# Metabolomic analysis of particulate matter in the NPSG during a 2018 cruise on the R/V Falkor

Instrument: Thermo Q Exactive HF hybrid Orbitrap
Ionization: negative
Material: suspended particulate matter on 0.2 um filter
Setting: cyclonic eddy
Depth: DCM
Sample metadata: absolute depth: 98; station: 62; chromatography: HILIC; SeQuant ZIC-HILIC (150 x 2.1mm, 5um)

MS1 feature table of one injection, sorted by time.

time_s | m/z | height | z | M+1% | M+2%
345 | 219.124 | 2.6e5 | - | - | -
345 | 96.969 | 1.3e5 | - | - | -
345 | 283.155 | 8.2e4 | - | - | -
345 | 211.097 | 7.6e4 | - | - | -
346 | 393.214 | 1.4e5 | - | - | -
346 | 433.245 | 1.2e5 | - | - | -
346 | 243.160 | 9.8e4 | - | - | -
346 | 105.935 | 7.8e4 | - | - | -
347 | 203.056 | 1.3e5 | - | - | -
347 | 303.109 | 1.0e5 | - | - | -
347 | 213.113 | 9.5e4 | - | - | -
348 | 333.156 | 5.4e5 | - | - | -
348 | 60.870 | 5.4e5 | - | - | -
348 | 231.087 | 4.9e5 | - | - | -
348 | 335.172 | 3.4e5 | - | - | -
348 | 305.125 | 1.9e5 | - | - | -
348 | 205.108 | 1.2e5 | - | - | -
348 | 144.974 | 1.1e5 | - | - | -
348 | 158.007 | 8.3e4 | - | - | -
349 | 177.076 | 5.0e5 | - | - | -
349 | 299.150 | 1.8e5 | - | - | -
349 | 285.135 | 1.5e5 | - | - | -
349 | 293.125 | 1.4e5 | - | - | -
349 | 449.240 | 1.3e5 | - | - | -
349 | 204.095 | 8.0e4 | - | - | -
350 | 82.040 | 5.8e5 | - | - | -
350 | 92.024 | 3.9e5 | - | - | -
350 | 81.045 | 2.9e5 | - | - | -
350 | 124.051 | 2.3e5 | - | - | -
350 | 137.035 | 1.2e5 | - | - | -
350 | 213.089 | 1.2e5 | - | - | -
350 | 431.229 | 1.1e5 | - | - | -
350 | 259.155 | 9.9e4 | - | - | -
350 | 239.106 | 7.7e4 | - | - | -
351 | 99.044 | 4.7e5 | - | - | -
351 | 61.036 | 2.1e5 | - | - | -
351 | 345.156 | 1.6e5 | - | - | -
351 | 311.169 | 1.6e5 | - | - | -
351 | 213.073 | 7.6e4 | - | - | -
352 | 227.330 | 1.2e5 | - | - | -
352 | 96.984 | 9.3e4 | - | - | -
353 | 61.027 | 2.8e5 | - | - | -
353 | 245.139 | 1.8e5 | - | - | -
353 | 349.187 | 1.6e5 | - | - | -
353 | 247.119 | 1.6e5 | - | - | -
353 | 299.114 | 1.6e5 | - | - | -
353 | 301.129 | 1.5e5 | - | - | -
353 | 185.118 | 1.2e5 | - | - | -
353 | 154.086 | 1.2e5 | - | - | -
353 | 71.013 | 9.4e4 | - | - | -
353 | 205.159 | 8.2e4 | - | - | -
354 | 283.119 | 1.0e5 | - | - | -
355 | 148.051 | 2.9e5 | - | - | -
355 | 403.197 | 1.2e5 | - | - | -
355 | 305.161 | 8.0e4 | - | - | -
356 | 131.035 | 3.3e5 | - | - | -
356 | 121.051 | 3.1e5 | - | - | -
356 | 151.062 | 2.2e5 | - | - | -
356 | 139.016 | 1.8e5 | - | - | -
356 | 96.056 | 1.8e5 | - | - | -
356 | 60.974 | 1.7e5 | - | - | -
356 | 123.044 | 1.2e5 | - | - | -
357 | 65.013 | 5.0e5 | - | - | -
357 | 134.035 | 3.7e5 | - | - | -
357 | 108.019 | 1.6e5 | - | - | -
357 | 96.008 | 1.6e5 | - | - | -
357 | 255.087 | 1.0e5 | - | - | -
357 | 133.984 | 8.7e4 | - | - | -
358 | 267.074 | 1.0e5 | - | - | -
359 | 130.040 | 3.0e5 | - | - | -
359 | 359.172 | 1.2e5 | - | - | -
359 | 146.071 | 1.1e5 | - | - | -
359 | 146.035 | 1.1e5 | - | - | -
359 | 121.065 | 9.0e4 | - | - | -
359 | 72.992 | 7.9e4 | - | - | -
360 | 243.087 | 1.9e5 | - | - | -
360 | 359.208 | 9.8e4 | - | - | -
360 | 389.218 | 8.6e4 | - | - | -
360 | 111.080 | 8.2e4 | - | - | -
361 | 66.009 | 4.1e5 | - | - | -
361 | 150.066 | 3.2e5 | - | - | -
361 | 97.040 | 1.6e5 | - | - | -
361 | 249.098 | 1.3e5 | - | - | -
361 | 260.122 | 1.1e5 | - | - | -
361 | 206.075 | 9.1e4 | - | - | -
362 | 217.108 | 4.6e5 | - | - | -
362 | 246.930 | 3.6e5 | - | - | -
362 | 155.071 | 2.8e5 | - | - | -
362 | 257.140 | 2.1e5 | - | - | -
362 | 217.072 | 2.0e5 | - | - | -
362 | 227.092 | 1.7e5 | - | - | -
362 | 71.013 | 1.3e5 | - | - | -
362 | 199.061 | 1.2e5 | - | - | -
362 | 243.160 | 1.2e5 | - | - | -
362 | 287.150 | 8.9e4 | - | - | -
363 | 125.899 | 1.2e5 | - | - | -
363 | 143.034 | 9.5e4 | - | - | -
364 | 321.156 | 1.0e5 | - | - | -
364 | 213.113 | 8.5e4 | - | - | -
364 | 87.008 | 6.2e5 | - | - | -
364 | 562.875 | 9.3e4 | - | - | -
364 | 129.038 | 8.1e4 | - | - | -
365 | 85.028 | 3.4e5 | - | - | -
365 | 203.082 | 7.9e4 | - | - | -
366 | 139.075 | 1.0e5 | - | - | -
367 | 111.055 | 2.7e5 | - | - | -
367 | 133.051 | 1.9e5 | - | - | -
367 | 137.940 | 1.6e5 | - | - | -
367 | 124.998 | 1.5e5 | - | - | -
367 | 96.008 | 1.2e5 | - | - | -
367 | 148.961 | 9.3e4 | - | - | -
367 | 123.044 | 8.7e4 | - | - | -
368 | 60.869 | 5.8e5 | - | - | -
368 | 60.957 | 2.3e5 | - | - | -
368 | 331.140 | 1.8e5 | - | - | -
368 | 61.009 | 1.7e5 | - | - | -
368 | 293.125 | 1.0e5 | - | - | -
368 | 357.192 | 9.8e4 | - | - | -
370 | 60.016 | 1.2e5 | - | - | -
370 | 100.039 | 1.2e5 | - | - | -
370 | 255.124 | 9.6e4 | - | - | -
371 | 125.899 | 9.4e4 | - | - | -
371 | 77.968 | 9.3e4 | - | - | -
371 | 259.155 | 8.1e4 | - | - | -
372 | 135.970 | 5.1e5 | - | - | -
372 | 105.045 | 3.7e5 | - | - | -
372 | 130.040 | 3.4e5 | - | - | -
372 | 198.078 | 1.6e5 | - | - | -
372 | 158.008 | 1.3e5 | - | - | -
372 | 150.055 | 9.4e4 | - | - | -
373 | 118.040 | 3.0e5 | - | - | -
373 | 60.974 | 2.0e5 | - | - | -
374 | 121.040 | 1.2e5 | - | - | -
374 | 185.118 | 1.2e5 | - | - | -
374 | 96.959 | 1.0e5 | - | - | -
374 | 116.927 | 1.7e5 | - | - | -
376 | 92.024 | 4.2e5 | - | - | -
376 | 134.035 | 4.0e5 | - | - | -
376 | 131.035 | 3.7e5 | - | - | -
376 | 65.997 | 3.2e5 | - | - | -
376 | 162.066 | 1.5e5 | - | - | -
376 | 205.159 | 1.1e5 | - | - | -
377 | 299.114 | 1.3e5 | - | - | -
377 | 325.185 | 1.3e5 | - | - | -
377 | 293.125 | 1.1e5 | - | - | -
378 | 143.070 | 4.0e5 | - | - | -
378 | 255.087 | 7.5e4 | - | - | -
379 | 129.018 | 4.0e5 | - | - | -
379 | 154.947 | 2.9e5 | - | - | -
379 | 61.009 | 1.6e5 | - | - | -
379 | 136.039 | 1.4e5 | - | - | -
379 | 231.124 | 1.3e5 | - | - | -
379 | 127.075 | 1.2e5 | - | - | -
379 | 183.066 | 9.2e4 | - | - | -
380 | 60.957 | 2.8e5 | - | - | -
380 | 117.055 | 1.8e5 | - | - | -
380 | 249.098 | 1.7e5 | - | - | -
380 | 166.050 | 1.1e5 | - | - | -
381 | 161.081 | 6.6e5 | - | - | -
381 | 60.974 | 2.0e5 | - | - | -
381 | 103.039 | 1.9e5 | - | - | -
381 | 260.122 | 1.3e5 | - | - | -
382 | 128.034 | 5.1e5 | - | - | -
384 | 72.008 | 1.3e5 | - | - | -
384 | 105.935 | 1.1e5 | - | - | -
384 | 126.997 | 4.0e5 | - | - | -
385 | 60.869 | 6.0e5 | - | - | -
385 | 187.061 | 2.4e5 | - | - | -
386 | 60.967 | 5.7e5 | - | - | -
386 | 138.066 | 2.0e5 | - | - | -
386 | 238.949 | 1.3e5 | - | - | -
386 | 150.055 | 1.2e5 | - | - | -
386 | 127.075 | 1.2e5 | - | - | -
386 | 246.930 | 1.1e5 | - | - | -
386 | 100.039 | 1.1e5 | - | - | -
386 | 158.008 | 1.0e5 | - | - | -
387 | 122.060 | 1.0e5 | - | - | -
388 | 107.024 | 1.8e5 | - | - | -
388 | 110.035 | 1.5e5 | - | - | -
388 | 137.035 | 1.4e5 | - | - | -
388 | 290.133 | 1.2e5 | - | - | -
388 | 113.034 | 7.6e4 | - | - | -
389 | 60.869 | 4.5e5 | - | - | -
389 | 60.957 | 3.0e5 | - | - | -
389 | 299.150 | 1.2e5 | - | - | -
389 | 119.034 | 9.6e4 | - | - | -
389 | 169.086 | 9.2e4 | - | - | -
391 | 60.979 | 1.6e5 | - | - | -
391 | 61.009 | 1.5e5 | - | - | -
391 | 260.122 | 7.4e4 | - | - | -
392 | 61.036 | 2.3e5 | - | - | -
392 | 359.171 | 1.0e5 | - | - | -
393 | 82.040 | 4.4e5 | - | - | -
393 | 227.201 | 1.3e5 | - | - | -
394 | 91.029 | 6.7e5 | - | - | -
394 | 120.056 | 4.9e5 | - | - | -
394 | 171.067 | 4.0e5 | - | - | -
394 | 105.045 | 3.9e5 | - | - | -
394 | 157.051 | 3.6e5 | - | - | -
394 | 134.035 | 3.6e5 | - | - | -
